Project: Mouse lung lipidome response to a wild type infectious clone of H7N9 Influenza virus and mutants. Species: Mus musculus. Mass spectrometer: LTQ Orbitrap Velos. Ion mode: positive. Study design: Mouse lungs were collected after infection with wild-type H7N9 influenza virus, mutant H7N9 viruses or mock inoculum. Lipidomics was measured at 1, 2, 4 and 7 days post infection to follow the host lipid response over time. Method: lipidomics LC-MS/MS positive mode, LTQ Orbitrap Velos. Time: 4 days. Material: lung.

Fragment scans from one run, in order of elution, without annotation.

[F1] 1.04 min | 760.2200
223.181 <0.11>
267.000 <0.12>
281.009 <0.67>
282.001 <0.64>
283.069 <0.87>
342.955 <0.12>
355.153 <0.25>
357.130 <0.14>
370.988 <0.28>
429.111 <0.70>
430.074 <0.21>
431.098 <0.33>
503.143 <0.60>
504.237 <0.26>
505.077 <1.00>
521.175 <0.13>
575.493 <0.14>
705.919 <0.13>
715.645 <0.11>
730.405 <0.13>
742.443 <0.41>
743.277 <0.41>

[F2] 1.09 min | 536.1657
147.066 <0.05>
149.045 <0.59>
167.056 <0.13>
221.085 <0.12>
223.064 <0.11>
225.044 <0.04>
239.095 <0.05>
281.052 <0.77>
299.062 <1.00>
326.966 <0.06>
341.019 <0.09>
344.977 <0.23>
359.029 <0.16>
415.037 <0.44>
503.108 <0.03>

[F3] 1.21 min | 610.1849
149.045 <0.17>
167.055 <0.03>
221.084 <0.28>
239.095 <0.12>
266.999 <0.04>
281.052 <0.16>
285.010 <0.30>
299.062 <0.18>
344.977 <0.05>
355.070 <1.00>
400.985 <0.11>
415.037 <0.09>
418.996 <0.06>
425.326 <0.02>

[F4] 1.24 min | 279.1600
98.975 <0.25>
102.968 <0.12>
128.152 <0.08>
136.050 <0.08>
149.023 <1.00>
169.077 <0.09>
193.046 <0.38>
219.079 <0.10>
235.055 <0.13>
235.985 <0.08>
236.087 <0.21>
261.145 <0.11>

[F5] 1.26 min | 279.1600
109.097 <0.02>
148.973 <0.18>
167.068 <0.05>
205.011 <1.00>
208.094 <0.02>
219.013 <0.05>
221.172 <0.04>
235.023 <0.06>
236.151 <0.02>
237.746 <0.11>
243.164 <0.05>
261.149 <0.17>

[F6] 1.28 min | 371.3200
111.100 <0.06>
128.994 <0.27>
146.995 <0.28>
195.149 <0.03>
241.115 <0.35>
259.151 <1.00>
295.034 <0.03>
311.077 <0.03>
329.019 <0.16>
330.108 <0.05>
353.188 <0.10>
354.166 <0.03>
355.135 <0.21>

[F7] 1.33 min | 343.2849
118.905 <0.36>
165.136 <0.06>
186.075 <0.08>
201.231 <0.09>
210.787 <0.07>
231.135 <0.83>
243.129 <0.50>
254.233 <0.05>
282.161 <0.05>
283.105 <0.11>
287.207 <0.19>
289.180 <0.10>
297.224 <0.13>
298.185 <0.43>
299.107 <0.39>
301.041 <0.23>
302.024 <0.35>
307.138 <0.19>
308.177 <0.15>
319.850 <0.05>
325.265 <1.00>
326.021 <0.46>

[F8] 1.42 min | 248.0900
187.895 <0.03>
203.065 <0.14>
204.018 <0.79>
205.016 <1.00>
207.182 <0.02>
230.115 <0.04>
231.188 <0.17>

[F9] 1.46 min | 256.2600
98.975 <0.05>
102.092 <0.01>
110.066 <0.01>
115.964 <0.02>
137.094 <0.01>
144.140 <0.01>
187.038 <0.04>
210.883 <0.01>
212.073 <0.01>
214.953 <0.01>
215.889 <0.06>
232.887 <0.02>
233.900 <0.11>
256.264 <1.00>

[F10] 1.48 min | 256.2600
110.925 <0.02>
124.987 <0.03>
153.046 <0.05>
158.087 <0.06>
187.216 <0.05>
190.014 <0.05>
194.014 <0.03>
200.227 <0.07>
210.154 <0.11>
211.130 <0.13>
212.783 <0.04>
214.133 <0.08>
214.818 <0.09>
215.811 <0.62>
220.105 <0.04>
221.085 <0.17>
228.071 <0.07>
232.978 <0.08>
233.907 <0.11>
238.151 <1.00>
239.059 <0.27>

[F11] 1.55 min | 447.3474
141.065 <0.73>
148.976 <0.05>
167.019 <0.04>
289.142 <1.00>
307.143 <0.35>
366.327 <0.02>
383.336 <0.03>
384.280 <0.07>
387.183 <0.05>
402.459 <0.05>
406.767 <0.03>
429.222 <0.12>
430.125 <0.08>
431.073 <0.65>
432.087 <0.03>

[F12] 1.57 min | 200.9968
100.957 <0.08>
114.115 <0.02>
115.980 <0.07>
118.967 <0.15>
125.972 <0.07>
133.991 <0.08>
136.954 <0.06>
139.988 <0.04>
140.996 <0.06>
142.004 <0.28>
157.027 <0.51>
159.006 <0.21>
159.970 <1.00>
160.014 <0.15>
170.010 <0.06>
173.993 <0.07>
175.038 <0.05>
177.981 <0.28>
185.033 <0.07>

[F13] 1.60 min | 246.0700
158.022 <0.06>
186.053 <0.14>
201.017 <0.10>
203.032 <1.00>

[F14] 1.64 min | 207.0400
99.127 <0.05>
121.145 <0.06>
123.156 <0.09>
135.111 <0.34>
136.053 <0.09>
143.907 <0.08>
145.173 <0.09>
147.030 <0.19>
148.031 <0.06>
149.140 <0.18>
151.121 <0.23>
163.025 <0.13>
165.111 <0.16>
166.053 <0.84>
179.167 <0.08>
189.115 <1.00>
189.815 <0.23>
193.061 <0.04>

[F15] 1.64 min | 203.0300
119.996 <0.09>
133.975 <0.08>
142.159 <0.88>
143.163 <0.14>
143.999 <0.23>
144.020 <0.07>
157.027 <0.08>
159.007 <0.14>
159.023 <0.53>
159.043 <0.20>
159.990 <0.21>
161.002 <0.17>
161.022 <0.13>
161.968 <0.40>
162.006 <0.71>
171.017 <0.11>
172.005 <0.07>
179.978 <0.10>
180.016 <0.26>
187.029 <0.08>
201.017 <0.50>
203.033 <1.00>

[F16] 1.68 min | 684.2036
117.985 <0.03>
149.045 <0.27>
167.055 <0.07>
207.033 <0.03>
221.084 <0.36>
223.063 <0.03>
225.043 <0.30>
239.095 <0.18>
241.779 <0.03>
281.052 <0.16>
285.010 <0.22>
295.103 <0.03>
299.062 <0.12>
314.156 <0.03>
341.018 <0.61>
355.070 <0.57>
359.029 <1.00>
400.984 <0.11>
418.997 <0.08>
429.089 <0.32>
475.003 <0.03>
553.591 <0.03>

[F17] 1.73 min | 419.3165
127.019 <0.59>
149.042 <0.15>
265.173 <0.04>
275.046 <1.00>
276.154 <0.02>
289.273 <0.03>
293.178 <0.43>
342.967 <0.03>
356.211 <0.10>
358.262 <0.02>
361.075 <0.04>
362.276 <0.02>
373.402 <0.04>
374.162 <0.05>
377.066 <0.03>
378.777 <0.10>
383.170 <0.03>
401.099 <0.12>
401.966 <0.03>

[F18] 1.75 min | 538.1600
149.045 <0.99>
150.043 <0.13>
151.042 <0.27>
167.056 <0.14>
221.083 <0.16>
222.084 <0.06>
223.065 <0.10>
239.094 <0.07>
281.052 <0.62>
282.051 <0.30>
283.048 <0.81>
299.062 <0.84>
300.062 <0.46>
301.059 <1.00>
343.017 <0.16>
344.977 <0.16>
345.977 <0.06>
346.975 <0.24>
361.027 <0.25>
415.035 <0.10>
416.035 <0.13>
417.035 <0.89>

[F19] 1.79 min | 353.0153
97.124 <0.18>
109.128 <0.23>
113.028 <0.14>
125.126 <0.09>
127.036 <0.08>
139.053 <0.13>
153.064 <0.10>
191.213 <0.16>
193.206 <0.12>
195.119 <0.10>
279.241 <0.12>
290.268 <0.32>
293.159 <0.33>
308.283 <0.11>
311.040 <0.09>
311.924 <0.31>
317.290 <0.33>
321.205 <0.10>
325.297 <0.09>
334.213 <0.21>
335.304 <1.00>
336.257 <0.18>

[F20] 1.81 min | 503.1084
221.041 <0.11>
234.103 <0.07>
260.213 <0.07>
279.275 <0.08>
281.043 <1.00>
299.105 <0.06>
341.145 <0.13>
341.931 <0.07>
362.206 <0.09>
398.444 <0.07>
403.932 <0.07>
414.986 <0.36>
422.386 <0.07>
440.330 <0.23>
457.686 <0.18>
458.353 <0.26>
459.307 <0.13>
461.656 <0.11>
469.453 <0.08>
485.241 <0.20>
486.174 <0.38>
487.161 <0.10>

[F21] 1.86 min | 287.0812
137.061 <0.03>
170.973 <0.02>
177.021 <1.00>
178.174 <0.04>
203.077 <0.02>
205.178 <0.06>
227.092 <0.09>
228.191 <0.02>
242.150 <0.07>
245.197 <0.06>
246.015 <0.02>
259.931 <0.02>
269.149 <0.14>
270.282 <0.20>

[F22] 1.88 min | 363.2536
99.113 <0.38>
148.965 <0.19>
205.204 <0.03>
233.127 <0.02>
247.144 <1.00>
265.137 <0.20>
300.139 <0.03>
318.167 <0.05>
321.904 <0.04>
345.197 <0.13>
346.216 <0.07>

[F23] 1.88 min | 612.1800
149.045 <0.25>
221.085 <0.30>
222.083 <0.06>
223.081 <0.12>
239.095 <0.14>
240.095 <0.06>
241.089 <0.06>
266.999 <0.05>
281.050 <0.13>
282.052 <0.07>
283.047 <0.10>
285.010 <0.31>
286.012 <0.08>
287.007 <0.21>
299.062 <0.13>
301.060 <0.11>
355.070 <0.71>
356.071 <0.35>
357.068 <1.00>
402.982 <0.15>
417.037 <0.13>
420.990 <0.06>

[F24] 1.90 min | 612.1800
221.093 <0.03>
223.066 <0.03>
281.081 <0.03>
282.996 <0.06>
355.021 <0.60>
356.043 <0.44>
357.033 <1.00>
371.076 <0.05>
373.177 <0.03>
427.324 <0.02>
531.275 <0.03>
579.114 <0.10>
595.102 <0.07>

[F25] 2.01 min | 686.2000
184.220 <0.03>
340.982 <0.11>
342.107 <0.12>
343.061 <0.17>
344.109 <0.03>
355.097 <0.13>
356.150 <0.07>
357.034 <0.15>
371.111 <0.05>
429.212 <0.35>
430.142 <0.34>
431.083 <1.00>
446.123 <0.03>
668.439 <0.02>
669.548 <0.03>

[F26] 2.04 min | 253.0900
100.130 <0.03>
111.133 <0.04>
143.092 <0.03>
147.033 <0.04>
151.093 <0.04>
161.053 <0.03>
163.048 <0.06>
169.137 <0.03>
171.157 <0.06>
174.947 <0.07>
176.983 <0.11>
189.206 <0.04>
193.128 <0.12>
195.075 <0.16>
197.063 <0.10>
207.194 <0.31>
209.097 <0.14>
211.076 <0.12>
211.917 <0.07>
217.120 <0.19>
235.222 <1.00>
236.067 <0.13>

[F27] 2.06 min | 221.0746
96.037 <0.07>
104.946 <0.03>
107.088 <0.03>
109.141 <0.09>
111.053 <0.14>
119.104 <0.07>
122.029 <0.04>
139.083 <0.09>
157.936 <0.07>
161.043 <0.78>
162.045 <0.23>
163.077 <0.11>
164.064 <0.06>
176.065 <0.60>
177.197 <0.06>
178.195 <0.11>
180.013 <0.23>
193.217 <0.34>
203.182 <1.00>
204.208 <0.16>

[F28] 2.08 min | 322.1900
158.980 <0.03>
259.204 <0.03>
262.106 <0.07>
264.208 <0.02>
276.088 <0.05>
277.146 <1.00>
277.927 <0.07>
279.223 <0.02>
280.953 <0.04>
304.340 <0.25>
305.259 <0.13>

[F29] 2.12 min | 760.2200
221.013 <0.05>
267.087 <0.06>
281.012 <1.00>
281.982 <0.20>
283.034 <0.50>
285.300 <0.04>
343.090 <0.11>
355.025 <0.11>
357.019 <0.08>
371.124 <0.07>
417.209 <0.04>
429.016 <0.14>
430.073 <0.27>
431.096 <0.41>
445.322 <0.05>
503.212 <0.34>
504.167 <0.32>
505.060 <0.99>
575.564 <0.12>
673.328 <0.04>
742.365 <0.06>
743.346 <0.07>

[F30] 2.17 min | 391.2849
113.065 <0.34>
148.976 <1.00>
167.069 <0.18>
261.103 <0.20>
279.126 <0.89>

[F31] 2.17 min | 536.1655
147.066 <0.03>
149.045 <0.55>
167.055 <0.11>
221.085 <0.12>
223.064 <0.11>
225.043 <0.04>
239.095 <0.05>
281.052 <0.75>
299.062 <1.00>
326.965 <0.07>
341.018 <0.09>
344.977 <0.21>
355.070 <0.03>
359.029 <0.15>
415.037 <0.44>
503.109 <0.02>

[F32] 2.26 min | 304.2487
86.108 <0.04>
100.946 <0.06>
109.056 <0.07>
167.007 <0.07>
176.119 <0.09>
183.119 <0.13>
197.051 <0.05>
204.760 <0.02>
207.085 <0.05>
227.209 <0.06>
232.936 <0.14>
241.093 <0.45>
246.103 <0.07>
259.087 <0.33>
260.018 <0.19>
260.998 <0.07>
262.846 <0.15>
269.167 <0.04>
277.258 <0.05>
286.156 <0.50>
287.113 <1.00>
287.824 <0.06>

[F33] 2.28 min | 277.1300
121.079 <0.05>
148.119 <0.04>
149.101 <0.12>
157.031 <0.10>
169.175 <0.05>
179.182 <0.05>
181.168 <0.06>
191.158 <0.15>
203.099 <1.00>
203.847 <0.06>
205.030 <0.16>
206.042 <0.21>
207.229 <0.04>
217.124 <0.06>
219.160 <0.05>
231.120 <0.27>
232.919 <0.17>
234.026 <0.05>
235.905 <0.19>
236.865 <0.07>
259.177 <0.61>
260.103 <0.10>

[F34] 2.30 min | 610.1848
149.045 <0.15>
167.056 <0.03>
221.084 <0.28>
239.095 <0.12>
266.999 <0.05>
281.051 <0.14>
285.010 <0.30>
299.062 <0.18>
344.976 <0.05>
355.070 <1.00>
400.985 <0.10>
415.038 <0.09>
418.995 <0.07>

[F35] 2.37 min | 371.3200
111.049 <0.05>
128.981 <0.21>
147.065 <0.24>
195.079 <0.02>
241.128 <0.36>
259.147 <1.00>
259.768 <0.03>
268.243 <0.04>
326.257 <0.04>
329.065 <0.13>
329.982 <0.02>
353.183 <0.04>
354.306 <0.04>
355.106 <0.21>

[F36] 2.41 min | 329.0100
175.043 <0.12>
177.022 <0.06>
187.067 <0.05>
250.963 <0.46>
251.723 <0.07>
252.968 <1.00>
257.073 <0.02>
266.272 <0.02>
269.055 <0.04>
273.284 <0.02>
283.248 <0.02>
293.113 <0.02>
310.239 <0.03>
311.207 <0.14>
312.191 <0.02>

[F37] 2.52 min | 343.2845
119.054 <0.38>
155.146 <0.06>
181.192 <0.06>
215.212 <0.09>
216.154 <0.07>
225.162 <0.06>
231.170 <0.53>
240.263 <0.81>
243.161 <1.00>
262.859 <0.05>
282.253 <0.08>
283.030 <0.21>
284.185 <0.09>
285.047 <0.21>
298.252 <0.86>
299.215 <0.35>
300.939 <0.05>
301.924 <0.13>
303.044 <0.06>
308.367 <0.09>
312.101 <0.14>
326.322 <0.48>

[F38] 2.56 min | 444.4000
135.091 <0.04>
155.084 <0.05>
198.036 <0.04>
281.145 <0.07>
325.250 <0.04>
337.299 <0.09>
339.294 <0.05>
341.056 <0.06>
353.302 <0.04>
363.291 <0.23>
381.273 <0.29>
398.706 <0.09>
399.363 <1.00>
400.229 <0.04>
403.157 <0.04>
412.267 <0.07>
413.101 <0.03>
417.255 <0.10>
426.374 <0.26>
427.851 <0.07>
429.168 <0.76>
444.399 <0.05>

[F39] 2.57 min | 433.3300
94.961 <0.02>
98.984 <1.00>
126.900 <0.02>
140.877 <0.02>
149.024 <0.03>
199.027 <0.02>
208.953 <0.24>
210.950 <0.33>
212.946 <0.04>
292.067 <0.02>
320.921 <0.06>
322.919 <0.04>
398.033 <0.02>

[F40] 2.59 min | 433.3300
99.051 <0.06>
127.168 <0.14>
141.174 <0.18>
148.968 <0.04>
208.976 <0.14>
210.946 <0.10>
212.959 <0.05>
275.129 <0.10>
279.290 <0.06>
289.190 <0.22>
293.220 <0.07>
318.951 <0.19>
320.859 <1.00>
321.856 <0.13>
322.978 <0.94>
323.955 <0.10>
370.344 <0.14>
373.073 <0.04>
387.393 <0.05>
388.269 <0.13>
415.406 <0.23>
416.271 <0.12>

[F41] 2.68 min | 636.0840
136.007 <0.87>
268.143 <0.06>
289.098 <0.14>
306.099 <0.39>
307.028 <0.66>
330.212 <0.14>
331.200 <0.06>
387.177 <0.13>
401.278 <0.05>
451.426 <0.12>
483.062 <0.25>
500.101 <0.24>
501.115 <1.00>
538.490 <0.06>
555.435 <0.08>
572.473 <0.06>
573.418 <0.18>
590.745 <0.06>
591.404 <0.45>
617.311 <0.09>
618.213 <0.58>
619.193 <0.16>

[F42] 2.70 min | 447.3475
141.075 <0.99>
149.086 <0.10>
155.093 <0.04>
204.129 <0.04>
244.187 <0.05>
271.277 <0.06>
289.090 <1.00>
307.234 <0.30>
311.313 <0.12>
327.217 <0.06>
342.991 <0.04>
349.066 <0.05>
366.230 <0.04>
384.367 <0.09>
388.156 <0.04>
391.186 <0.17>
402.115 <0.80>
412.265 <0.06>
415.257 <0.04>
429.198 <0.30>
430.276 <0.85>
431.107 <0.85>

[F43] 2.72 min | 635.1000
135.971 <0.06>
287.969 <0.29>
306.000 <0.92>
325.115 <0.04>
330.031 <0.10>
452.206 <0.03>
482.135 <0.10>
500.053 <1.00>
500.980 <0.15>
521.234 <0.04>
524.095 <0.05>
537.084 <0.11>
553.393 <0.04>
571.264 <0.04>
572.434 <0.07>
589.455 <0.05>
590.361 <0.16>
591.153 <0.05>
602.225 <0.03>
603.201 <0.05>
617.129 <0.84>
618.138 <0.10>

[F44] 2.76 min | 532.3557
319.110 <0.04>
375.173 <1.00>
431.236 <0.77>
487.298 <0.28>
532.356 <0.05>

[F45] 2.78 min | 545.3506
380.218 <0.10>
383.414 <0.03>
396.301 <0.03>
416.327 <0.04>
448.485 <0.03>
453.445 <0.03>
463.124 <0.03>
464.244 <1.00>
465.003 <0.03>
471.343 <0.04>
480.232 <0.05>
482.314 <0.57>
484.315 <0.03>
487.457 <0.03>
489.226 <0.03>
499.144 <0.06>
500.287 <0.38>
501.354 <0.04>
509.135 <0.06>
510.521 <0.06>
527.394 <0.49>
528.296 <0.03>

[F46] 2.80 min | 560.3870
351.292 <0.05>
388.424 <0.06>
397.360 <0.09>
419.250 <0.08>
430.246 <0.06>
431.389 <0.14>
433.342 <0.06>
435.396 <0.09>
458.430 <0.05>
461.495 <0.10>
479.427 <0.22>
481.541 <0.07>
487.336 <1.00>
488.223 <0.06>
497.255 <0.96>
500.416 <0.15>
515.394 <0.48>
516.395 <0.14>
525.415 <0.13>
528.336 <0.10>
542.279 <0.57>
543.350 <0.22>

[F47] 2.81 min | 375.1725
263.047 <0.49>
319.110 <1.00>
375.173 <0.52>

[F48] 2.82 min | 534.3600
150.827 <0.02>
182.013 <0.02>
182.815 <0.02>
215.879 <0.03>
277.276 <0.02>
320.111 <0.04>
321.117 <0.04>
375.171 <0.21>
376.176 <0.74>
377.179 <1.00>
387.417 <0.02>
402.663 <0.02>
431.230 <0.08>
432.238 <0.44>
433.241 <0.95>
488.302 <0.08>
489.304 <0.45>
534.359 <0.08>

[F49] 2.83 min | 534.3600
431.300 <0.02>
432.269 <0.14>
433.258 <0.18>
487.464 <0.04>
488.367 <0.46>
489.320 <1.00>
489.957 <0.06>

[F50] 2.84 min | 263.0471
111.116 <0.03>
123.081 <0.04>
145.019 <0.03>
148.039 <0.06>
151.029 <0.06>
176.948 <0.03>
179.129 <0.05>
181.033 <0.08>
191.171 <0.05>
195.133 <0.05>
198.982 <0.14>
203.054 <0.10>
204.037 <0.07>
205.135 <0.04>
207.051 <0.06>
216.140 <0.06>
216.995 <0.25>
230.004 <0.03>
231.121 <0.04>
235.109 <0.06>
245.058 <1.00>
246.006 <0.11>

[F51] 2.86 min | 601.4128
317.166 <0.02>
433.225 <0.03>
465.162 <1.00>
476.292 <0.12>
486.344 <0.03>
487.408 <0.04>
488.458 <0.04>
502.513 <0.04>
520.395 <0.03>
538.331 <0.07>
544.201 <0.02>
545.269 <0.06>
546.133 <0.03>
555.396 <0.03>
556.280 <0.06>
565.401 <0.04>
566.477 <0.03>
569.374 <0.02>
573.544 <0.02>
583.383 <0.15>
584.356 <0.16>
595.157 <0.02>

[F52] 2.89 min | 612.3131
126.022 <0.04>
319.110 <0.06>
375.173 <1.00>
431.236 <0.54>
487.298 <0.11>

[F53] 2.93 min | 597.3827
443.092 <0.25>
466.209 <0.21>
472.147 <0.22>
488.414 <0.12>
497.121 <0.11>
499.307 <0.16>
503.300 <0.10>
505.176 <0.31>
506.254 <0.11>
516.419 <0.12>
518.480 <0.09>
534.521 <0.15>
541.210 <0.48>
542.223 <0.19>
551.302 <0.19>
552.281 <0.31>
553.359 <0.15>
554.209 <0.11>
561.266 <0.14>
570.738 <0.10>
579.291 <1.00>
580.260 <0.40>

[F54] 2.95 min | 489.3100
184.074 <0.03>
264.039 <0.05>
319.103 <0.03>
320.114 <0.08>
321.116 <0.07>
335.256 <0.04>
360.062 <0.02>
375.176 <0.06>
376.176 <0.67>
377.179 <1.00>
432.238 <0.12>
433.242 <0.35>

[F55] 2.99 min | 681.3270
194.933 <1.00>
341.369 <0.03>
342.321 <0.02>
465.296 <0.05>
495.430 <0.03>
496.426 <0.13>
505.374 <0.02>
540.079 <0.02>
556.340 <0.03>
566.313 <0.02>
583.448 <0.04>
618.448 <0.05>
635.690 <0.02>
636.469 <0.05>
637.365 <0.03>
638.368 <0.04>
646.369 <0.02>
650.215 <0.04>
663.308 <0.55>
664.432 <0.06>
672.612 <0.03>

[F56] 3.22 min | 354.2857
103.083 <1.00>
175.078 <0.70>
309.261 <0.02>
337.284 <0.33>

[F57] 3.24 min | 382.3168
103.072 <1.00>
175.030 <0.54>
319.155 <0.03>
337.116 <0.28>
338.145 <0.13>
346.374 <0.03>
347.211 <0.02>
364.251 <0.29>
365.195 <0.16>

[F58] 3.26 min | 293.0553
197.038 <0.39>
215.049 <1.00>
243.004 <0.14>
261.073 <0.97>
275.073 <0.61>

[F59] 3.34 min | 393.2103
148.996 <0.12>
150.089 <0.18>
155.064 <0.15>
228.988 <0.70>
244.981 <0.11>
257.083 <0.07>
263.176 <0.08>
276.175 <0.08>
278.219 <0.08>
279.217 <0.06>
280.174 <0.15>
281.189 <0.19>
295.101 <0.15>
305.296 <0.11>
311.080 <1.00>
312.036 <0.27>
333.071 <0.65>
349.147 <0.08>
361.134 <0.23>
375.444 <0.33>
376.364 <0.09>
384.715 <0.07>

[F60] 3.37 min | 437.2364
98.984 <0.07>
100.981 <0.02>
118.865 <0.01>
128.954 <0.04>
141.884 <0.01>
144.928 <0.04>
147.187 <0.01>
151.144 <0.02>
160.901 <0.02>
169.987 <0.06>
185.959 <0.03>
206.980 <0.01>
211.155 <0.01>
262.941 <0.02>
271.079 <0.01>
274.973 <0.01>
284.775 <0.02>
304.120 <0.02>
311.914 <0.02>
349.090 <0.12>
437.236 <1.00>

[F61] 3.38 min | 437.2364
234.131 <0.20>
267.048 <0.12>
273.003 <0.55>
280.208 <0.14>
291.028 <0.21>
306.186 <0.14>
307.297 <0.19>
323.013 <0.13>
338.969 <0.24>
348.183 <0.21>
349.198 <0.39>
350.237 <0.14>
354.945 <1.00>
355.979 <0.26>
377.094 <0.24>
378.128 <0.14>
379.283 <0.14>
392.337 <0.80>
393.070 <0.26>
394.118 <0.14>
419.000 <0.14>
419.804 <0.23>

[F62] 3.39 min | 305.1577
92.972 <0.01>
103.951 <0.03>
104.992 <0.01>
108.057 <0.01>
127.016 <0.01>
128.954 <0.01>
134.018 <0.01>
148.185 <0.01>
161.871 <0.01>
174.040 <0.05>
185.960 <0.01>
205.046 <0.01>
207.043 <0.11>
217.830 <0.01>
222.951 <0.08>
234.209 <0.01>
259.240 <0.01>
290.321 <0.01>
305.157 <1.00>

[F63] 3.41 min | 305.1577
99.065 <0.06>
128.942 <0.06>
136.999 <0.11>
151.135 <0.06>
162.142 <0.10>
174.060 <0.10>
185.976 <0.07>
206.822 <0.13>
221.939 <0.05>
222.922 <0.26>
223.924 <0.12>
239.018 <0.07>
244.893 <1.00>
246.022 <0.40>
246.941 <0.08>
259.240 <0.14>
260.087 <0.05>
261.123 <0.14>
263.145 <0.06>
272.977 <0.13>
287.108 <0.41>
288.065 <0.29>
